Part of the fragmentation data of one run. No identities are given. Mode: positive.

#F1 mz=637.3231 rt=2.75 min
m/z | abundance
--- | ---
120.079 | 12.7
133.077 | 9.1
180.101 | 20.5
197.102 | 17.0
211.119 | 24.3
224.132 | 10.7
239.164 | 9.2
267.118 | 11.4
269.128 | 25.7
285.162 | 30.4
343.166 | 81.7
344.171 | 100.0
345.177 | 40.8
637.317 | 67.4

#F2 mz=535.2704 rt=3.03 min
m/z | abundance
--- | ---
131.069 | 14.8
232.097 | 14.3
233.104 | 17.2
234.113 | 15.0
247.118 | 16.0
293.128 | 21.5
334.133 | 21.8
335.143 | 19.4
350.163 | 22.9
409.177 | 41.6
410.186 | 100.0
411.184 | 18.1
533.255 | 25.0
535.268 | 95.3

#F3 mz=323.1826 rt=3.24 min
m/z | abundance
--- | ---
83.086 | 9.1
109.099 | 5.3
137.057 | 8.3
141.091 | 5.0
163.147 | 5.0
164.020 | 6.6
200.059 | 4.4
251.127 | 6.4
267.034 | 8.9
267.271 | 5.0
287.121 | 4.4
304.265 | 5.8
323.181 | 100.0

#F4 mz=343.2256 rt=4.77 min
m/z | abundance
--- | ---
79.060 | 17.7
223.022 | 11.2
230.019 | 6.0
235.838 | 10.0
339.865 | 5.2
343.223 | 100.0

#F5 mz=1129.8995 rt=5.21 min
m/z | abundance
--- | ---
95.084 | 4.9
149.129 | 10.3
163.150 | 7.6
177.166 | 7.2
191.142 | 5.2
195.138 | 7.7
249.181 | 7.2
263.198 | 4.9
323.278 | 5.2
341.281 | 14.1
359.295 | 100.0
360.303 | 29.1
735.591 | 4.9
753.605 | 8.8

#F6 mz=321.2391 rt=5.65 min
m/z | abundance
--- | ---
319.237 | 7.8
321.237 | 100.0

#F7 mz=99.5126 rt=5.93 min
m/z | abundance
--- | ---
87.005 | 100.0
88.003 | 24.7
96.008 | 34.0
97.010 | 45.4
97.123 | 45.4

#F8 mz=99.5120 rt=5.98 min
m/z | abundance
--- | ---
87.003 | 59.5
88.004 | 97.6
96.006 | 50.0
96.884 | 28.6
97.013 | 100.0

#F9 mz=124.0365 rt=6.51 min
m/z | abundance
--- | ---
79.004 | 18.0
84.055 | 19.6
97.003 | 16.5
115.954 | 13.5
116.002 | 19.6
124.036 | 100.0

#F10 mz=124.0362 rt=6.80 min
m/z | abundance
--- | ---
89.002 | 19.4
124.037 | 100.0

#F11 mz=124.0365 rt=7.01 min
m/z | abundance
--- | ---
102.509 | 42.1
124.037 | 100.0

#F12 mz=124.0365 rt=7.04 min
m/z | abundance
--- | ---
115.957 | 43.5
124.036 | 100.0

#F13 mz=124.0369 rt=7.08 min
m/z | abundance
--- | ---
83.058 | 16.0
124.037 | 100.0

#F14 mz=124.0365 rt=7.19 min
m/z | abundance
--- | ---
107.061 | 39.7
124.039 | 100.0

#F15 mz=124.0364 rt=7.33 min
m/z | abundance
--- | ---
97.029 | 12.8
115.965 | 7.8
124.038 | 100.0

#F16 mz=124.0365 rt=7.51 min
m/z | abundance
--- | ---
89.006 | 17.7
107.065 | 23.1
124.037 | 100.0

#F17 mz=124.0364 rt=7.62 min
m/z | abundance
--- | ---
123.088 | 7.3
123.117 | 10.5
124.034 | 14.5
124.063 | 4.4
124.086 | 100.0

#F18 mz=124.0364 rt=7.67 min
m/z | abundance
--- | ---
97.009 | 30.2
124.039 | 100.0

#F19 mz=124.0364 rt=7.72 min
m/z | abundance
--- | ---
123.091 | 9.8
123.104 | 10.6
124.040 | 33.2
124.087 | 100.0

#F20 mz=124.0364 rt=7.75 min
m/z | abundance
--- | ---
106.013 | 42.6
124.034 | 100.0

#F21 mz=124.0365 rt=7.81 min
m/z | abundance
--- | ---
124.036 | 42.2
124.087 | 100.0

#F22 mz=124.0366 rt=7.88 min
m/z | abundance
--- | ---
83.057 | 18.6
124.038 | 100.0

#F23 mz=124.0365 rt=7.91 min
m/z | abundance
--- | ---
78.032 | 37.5
124.033 | 100.0

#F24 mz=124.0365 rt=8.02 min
m/z | abundance
--- | ---
82.946 | 18.2
97.015 | 28.4
124.038 | 100.0

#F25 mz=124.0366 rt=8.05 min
m/z | abundance
--- | ---
83.062 | 62.5
95.050 | 37.5
124.034 | 100.0

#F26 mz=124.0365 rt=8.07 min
m/z | abundance
--- | ---
123.082 | 8.2
123.962 | 3.8
124.019 | 3.2
124.036 | 17.0
124.086 | 100.0

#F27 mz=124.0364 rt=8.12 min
m/z | abundance
--- | ---
83.058 | 12.0
124.037 | 100.0

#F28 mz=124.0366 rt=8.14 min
m/z | abundance
--- | ---
83.059 | 7.0
96.046 | 5.6
124.037 | 100.0

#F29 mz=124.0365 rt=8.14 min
m/z | abundance
--- | ---
89.003 | 65.3
94.027 | 30.6
124.038 | 100.0

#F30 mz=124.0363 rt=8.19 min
m/z | abundance
--- | ---
83.055 | 42.8
124.035 | 100.0

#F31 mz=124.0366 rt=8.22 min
m/z | abundance
--- | ---
123.065 | 4.5
123.082 | 4.7
123.962 | 2.7
124.038 | 19.3
124.059 | 6.4
124.088 | 100.0

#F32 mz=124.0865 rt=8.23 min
m/z | abundance
--- | ---
123.079 | 3.2
124.037 | 20.0
124.086 | 100.0

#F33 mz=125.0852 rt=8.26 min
m/z | abundance
--- | ---
90.002 | 32.4
98.102 | 14.4
125.087 | 100.0

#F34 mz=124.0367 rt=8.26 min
m/z | abundance
--- | ---
83.063 | 50.0
124.038 | 100.0

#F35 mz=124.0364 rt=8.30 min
m/z | abundance
--- | ---
123.065 | 2.7
123.091 | 9.6
124.034 | 15.2
124.056 | 2.3
124.087 | 100.0

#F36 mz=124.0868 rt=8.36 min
m/z | abundance
--- | ---
106.014 | 3.0
124.087 | 100.0

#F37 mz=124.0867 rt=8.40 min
m/z | abundance
--- | ---
83.059 | 5.5
124.086 | 100.0

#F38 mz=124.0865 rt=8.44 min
m/z | abundance
--- | ---
123.091 | 13.6
123.960 | 5.1
124.036 | 39.4
124.086 | 100.0
124.121 | 9.9

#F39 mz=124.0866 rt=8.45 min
m/z | abundance
--- | ---
83.065 | 4.2
124.087 | 100.0

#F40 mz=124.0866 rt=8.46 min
m/z | abundance
--- | ---
123.088 | 13.2
123.108 | 6.5
124.035 | 16.6
124.086 | 100.0

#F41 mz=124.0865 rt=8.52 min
m/z | abundance
--- | ---
83.061 | 9.3
124.086 | 100.0

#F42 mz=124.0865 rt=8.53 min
m/z | abundance
--- | ---
83.065 | 4.5
95.049 | 4.5
124.085 | 100.0

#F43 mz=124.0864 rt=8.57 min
m/z | abundance
--- | ---
107.064 | 2.4
124.087 | 100.0

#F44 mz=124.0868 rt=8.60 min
m/z | abundance
--- | ---
123.078 | 6.9
123.095 | 6.1
123.963 | 4.0
124.036 | 27.3
124.087 | 100.0

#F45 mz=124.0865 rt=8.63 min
m/z | abundance
--- | ---
95.088 | 6.0
124.086 | 100.0

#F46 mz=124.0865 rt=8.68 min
m/z | abundance
--- | ---
112.041 | 2.0
124.087 | 100.0

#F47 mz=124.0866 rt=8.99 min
m/z | abundance
--- | ---
83.059 | 2.6
124.087 | 100.0

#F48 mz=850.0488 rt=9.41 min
m/z | abundance
--- | ---
123.082 | 8.2
236.952 | 5.5
241.951 | 5.0
245.943 | 6.8
248.916 | 4.8
250.908 | 6.0
350.172 | 6.6
543.962 | 7.4
655.992 | 5.8
675.985 | 5.0
808.000 | 100.0
809.005 | 11.6
810.011 | 6.4
850.045 | 12.9

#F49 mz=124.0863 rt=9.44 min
m/z | abundance
--- | ---
123.079 | 4.0
124.038 | 12.2
124.087 | 100.0

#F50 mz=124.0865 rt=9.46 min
m/z | abundance
--- | ---
83.060 | 3.8
124.086 | 100.0

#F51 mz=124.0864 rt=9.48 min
m/z | abundance
--- | ---
123.082 | 19.2
124.037 | 19.1
124.087 | 100.0
124.111 | 5.7

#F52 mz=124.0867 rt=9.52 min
m/z | abundance
--- | ---
84.044 | 8.1
124.087 | 100.0

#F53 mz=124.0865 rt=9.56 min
m/z | abundance
--- | ---
112.031 | 3.4
124.088 | 100.0

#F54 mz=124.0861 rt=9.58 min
m/z | abundance
--- | ---
114.066 | 3.3
124.086 | 100.0

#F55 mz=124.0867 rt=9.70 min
m/z | abundance
--- | ---
121.041 | 3.8
124.086 | 100.0

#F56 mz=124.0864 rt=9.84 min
m/z | abundance
--- | ---
123.067 | 6.3
123.082 | 13.6
124.040 | 5.5
124.087 | 100.0

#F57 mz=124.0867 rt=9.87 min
m/z | abundance
--- | ---
83.059 | 6.4
124.087 | 100.0

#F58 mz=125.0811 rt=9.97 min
m/z | abundance
--- | ---
83.064 | 5.3
84.055 | 9.1
100.949 | 8.0
106.063 | 11.0
107.065 | 18.6
125.083 | 100.0

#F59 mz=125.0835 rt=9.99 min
m/z | abundance
--- | ---
83.052 | 92.0
84.056 | 100.0
